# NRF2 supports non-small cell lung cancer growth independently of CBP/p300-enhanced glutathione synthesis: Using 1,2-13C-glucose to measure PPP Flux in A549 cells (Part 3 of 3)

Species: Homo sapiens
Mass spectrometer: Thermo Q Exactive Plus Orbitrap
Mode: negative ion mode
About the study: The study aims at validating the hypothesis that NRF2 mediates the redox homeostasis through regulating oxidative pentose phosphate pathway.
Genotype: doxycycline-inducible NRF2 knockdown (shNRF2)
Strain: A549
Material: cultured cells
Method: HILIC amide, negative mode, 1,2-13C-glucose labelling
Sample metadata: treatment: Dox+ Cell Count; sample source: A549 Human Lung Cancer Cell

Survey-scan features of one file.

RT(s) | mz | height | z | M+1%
285 | 184.980 | 3.2e6 | - | -
285 | 408.925 | 2.2e6 | - | -
285 | 245.002 | 2.1e6 | - | -
285 | 326.922 | 1.7e6 | - | -
285 | 193.030 | 1.1e6 | - | -
285 | 244.918 | 1.1e6 | - | -
285 | 252.968 | 7.9e5 | - | -
285 | 333.014 | 6.5e5 | - | -
285 | 265.983 | 6.2e5 | - | -
285 | 497.020 | 4.8e5 | - | -
285 | 108.027 | 4.6e5 | - | -
285 | 119.016 | 3.3e6 | - | -
285 | 236.065 | 1.3e6 | - | -
285 | 179.037 | 1.1e6 | - | -
285 | 251.010 | 9.2e5 | - | -
285 | 446.881 | 7.3e5 | - | -
285 | 91.030 | 5.8e5 | - | -
285 | 468.863 | 5.6e5 | - | -
285 | 347.986 | 5.2e5 | - | -
285 | 191.072 | 4.7e5 | - | -
285 | 204.926 | 4.6e5 | - | -
285 | 340.859 | 3.7e5 | - | -
285 | 294.982 | 3.6e5 | - | -
286 | 162.998 | 5.3e6 | - | -
286 | 198.917 | 4.0e6 | - | -
286 | 222.936 | 1.3e6 | - | -
286 | 131.045 | 7.8e5 | - | -
286 | 148.982 | 7.1e5 | - | -
286 | 161.997 | 4.6e5 | - | -
286 | 418.891 | 3.9e5 | - | -
286 | 144.987 | 3.6e5 | - | -
286 | 135.029 | 4.7e6 | 1 | 6
286 | 195.050 | 4.4e6 | 1 | 8
286 | 632.070 | 3.8e6 | - | -
286 | 305.042 | 3.8e6 | 2 | 53
286 | 116.927 | 3.4e6 | - | -
286 | 633.073 | 3.0e6 | 1 | 66
286 | 377.114 | 2.6e6 | - | -
286 | 336.888 | 2.5e6 | - | -
286 | 379.121 | 2.2e6 | - | -
286 | 165.040 | 2.2e6 | - | -
286 | 628.057 | 2.1e6 | - | -
286 | 166.043 | 1.8e6 | - | -
286 | 193.035 | 1.7e6 | - | -
286 | 629.060 | 1.6e6 | - | -
286 | 172.957 | 1.5e6 | - | -
286 | 146.045 | 1.2e6 | - | -
286 | 182.943 | 8.5e5 | - | -
286 | 283.264 | 7.7e5 | - | -
286 | 130.050 | 7.1e5 | - | -
286 | 119.034 | 6.2e5 | - | -
286 | 249.977 | 5.7e5 | - | -
286 | 234.029 | 4.1e5 | - | -
286 | 167.046 | 4.0e5 | - | -
286 | 145.061 | 3.8e5 | - | -
286 | 118.050 | 3.7e5 | - | -
286 | 89.043 | 3.6e5 | - | -
286 | 302.534 | 3.2e6 | - | -
286 | 261.029 | 2.5e6 | - | -
286 | 306.077 | 2.1e6 | - | -
286 | 111.019 | 9.6e5 | - | -
286 | 234.914 | 8.3e5 | - | -
286 | 189.040 | 6.3e5 | - | -
286 | 67.565 | 5.0e5 | - | -
286 | 165.018 | 5.0e5 | - | -
286 | 429.059 | 4.7e5 | - | -
286 | 318.877 | 4.7e5 | - | -
286 | 252.924 | 4.2e5 | - | -
286 | 78.935 | 3.9e5 | - | -
286 | 275.045 | 3.7e5 | - | -
286 | 607.078 | 4.7e6 | - | -
286 | 134.017 | 3.3e6 | - | -
286 | 314.906 | 2.5e6 | - | -
286 | 329.031 | 2.5e6 | 1 | 20
286 | 198.983 | 1.7e6 | - | -
286 | 163.024 | 9.2e5 | - | -
286 | 259.022 | 7.4e5 | - | -
286 | 434.864 | 6.6e5 | - | -
286 | 209.009 | 5.8e5 | - | -
286 | 145.013 | 5.5e5 | - | -
286 | 175.946 | 5.1e5 | - | -
286 | 161.045 | 4.6e5 | - | -
286 | 114.935 | 3.6e5 | - | -
287 | 254.913 | 1.5e6 | - | -
287 | 98.973 | 1.2e6 | - | -
287 | 225.004 | 8.1e5 | - | -
287 | 263.045 | 6.6e5 | - | -
287 | 188.019 | 3.3e5 | - | -
287 | 130.086 | 2.4e6 | - | -
287 | 266.968 | 1.2e6 | - | -
287 | 292.924 | 9.1e5 | - | -
287 | 353.030 | 7.5e5 | - | -
287 | 261.038 | 6.9e5 | - | -
287 | 268.975 | 6.7e5 | - | -
287 | 171.040 | 5.6e5 | - | -
287 | 236.902 | 5.4e5 | - | -
287 | 412.883 | 4.1e5 | - | -
287 | 141.907 | 4.0e5 | - | -
287 | 146.904 | 3.7e5 | - | -
287 | 268.916 | 3.6e5 | - | -
287 | 144.904 | 2.3e6 | - | -
287 | 300.049 | 1.9e6 | 1 | 17
287 | 540.054 | 1.8e6 | - | -
287 | 541.058 | 1.6e6 | - | -
287 | 170.997 | 1.1e6 | 1 | 18
287 | 542.061 | 1.1e6 | - | -
287 | 136.023 | 9.8e5 | - | -
287 | 664.109 | 9.6e5 | - | -
287 | 142.904 | 9.6e5 | - | -
287 | 543.064 | 9.5e5 | - | -
287 | 544.068 | 9.1e5 | 1 | 45
287 | 665.113 | 8.1e5 | - | -
287 | 666.116 | 7.0e5 | - | -
287 | 398.026 | 6.0e5 | - | -
287 | 667.119 | 4.9e5 | 1 | 54
287 | 760.079 | 4.2e5 | 1 | 73
287 | 236.957 | 3.6e5 | - | -
287 | 334.880 | 3.3e5 | - | -
287 | 302.056 | 2.6e6 | 1 | 15
287 | 662.103 | 1.5e6 | - | -
287 | 304.063 | 9.0e5 | 1 | 14
287 | 138.979 | 7.4e5 | - | -
287 | 158.924 | 7.4e5 | - | -
287 | 140.986 | 4.6e5 | - | -
288 | 135.029 | 1.5e6 | - | -
288 | 663.106 | 1.1e6 | - | -
288 | 400.033 | 7.8e5 | - | -
288 | 147.029 | 4.0e5 | - | -
288 | 115.003 | 3.3e6 | - | -
288 | 191.019 | 2.8e6 | 1 | 15
288 | 317.099 | 1.8e6 | 1 | 13
288 | 352.046 | 8.3e5 | 1 | 18
288 | 263.027 | 4.4e5 | - | -
288 | 103.002 | 4.2e5 | - | -
288 | 415.077 | 3.7e5 | - | -
288 | 112.936 | 4.2e6 | - | -
288 | 178.884 | 1.2e6 | - | -
288 | 149.008 | 1.2e6 | - | -
288 | 197.894 | 1.1e6 | - | -
288 | 193.026 | 1.1e6 | 1 | 16
288 | 82.953 | 1.0e6 | - | -
289 | 134.046 | 1.8e6 | - | -
289 | 114.055 | 1.4e6 | - | -
289 | 65.013 | 1.3e6 | - | -
289 | 74.024 | 7.0e5 | - | -
289 | 388.066 | 6.1e5 | - | -
289 | 117.009 | 5.7e5 | - | -
289 | 229.010 | 4.0e5 | - | -
289 | 141.011 | 4.0e5 | - | -
289 | 233.078 | 3.6e5 | - | -
289 | 96.008 | 2.0e6 | 1 | 8
289 | 89.023 | 1.9e6 | - | -
289 | 132.963 | 3.6e5 | - | -
289 | 473.082 | 1.1e6 | 1 | 24
289 | 322.045 | 9.0e5 | 1 | 25
289 | 417.028 | 8.0e5 | - | -
289 | 475.088 | 7.7e5 | - | -
289 | 476.092 | 4.1e5 | 1 | 28
289 | 117.018 | 1.3e6 | 1 | 16
289 | 282.558 | 7.2e5 | 2 | 41
289 | 566.124 | 7.1e5 | 1 | 40
289 | 226.035 | 6.6e5 | - | -
289 | 405.074 | 6.3e5 | 1 | 25
289 | 337.035 | 6.1e5 | 1 | 17
289 | 96.999 | 5.5e5 | - | -
289 | 443.017 | 4.5e5 | - | -
289 | 613.141 | 4.5e5 | 1 | 54
289 | 225.099 | 3.8e5 | - | -
289 | 615.147 | 3.5e5 | 1 | 52
290 | 88.987 | 3.2e6 | - | -
290 | 325.065 | 2.9e6 | 1 | 17
290 | 403.009 | 2.8e6 | 1 | 25
290 | 128.034 | 2.8e6 | 1 | 10
290 | 307.097 | 2.1e6 | 1 | 26
290 | 146.045 | 2.0e6 | 1 | 8
290 | 607.175 | 1.7e6 | 1 | 27
290 | 289.087 | 8.4e5 | 1 | 27
290 | 102.055 | 7.3e5 | - | -
290 | 443.071 | 6.7e5 | 1 | 24
290 | 387.045 | 6.3e5 | - | -
290 | 445.078 | 5.9e5 | - | -
290 | 90.046 | 5.3e5 | - | -
290 | 75.771 | 3.6e5 | - | -
290 | 445.024 | 3.5e5 | - | -
290 | 241.083 | 3.5e5 | - | -
290 | 127.000 | 5.2e6 | - | -
290 | 423.043 | 1.0e6 | - | -
290 | 198.999 | 5.5e5 | - | -
290 | 196.074 | 3.6e5 | - | -
291 | 325.035 | 7.1e5 | - | -
291 | 117.009 | 5.8e5 | - | -
291 | 235.056 | 5.8e5 | 1 | 21
291 | 491.083 | 9.8e5 | 1 | 15
291 | 256.907 | 9.0e5 | - | -
291 | 91.030 | 8.3e5 | - | -
291 | 225.008 | 4.8e5 | - | -
291 | 115.003 | 3.3e6 | - | -
291 | 489.077 | 9.1e5 | 1 | 28
291 | 265.043 | 5.8e5 | - | -
291 | 312.964 | 5.0e5 | - | -
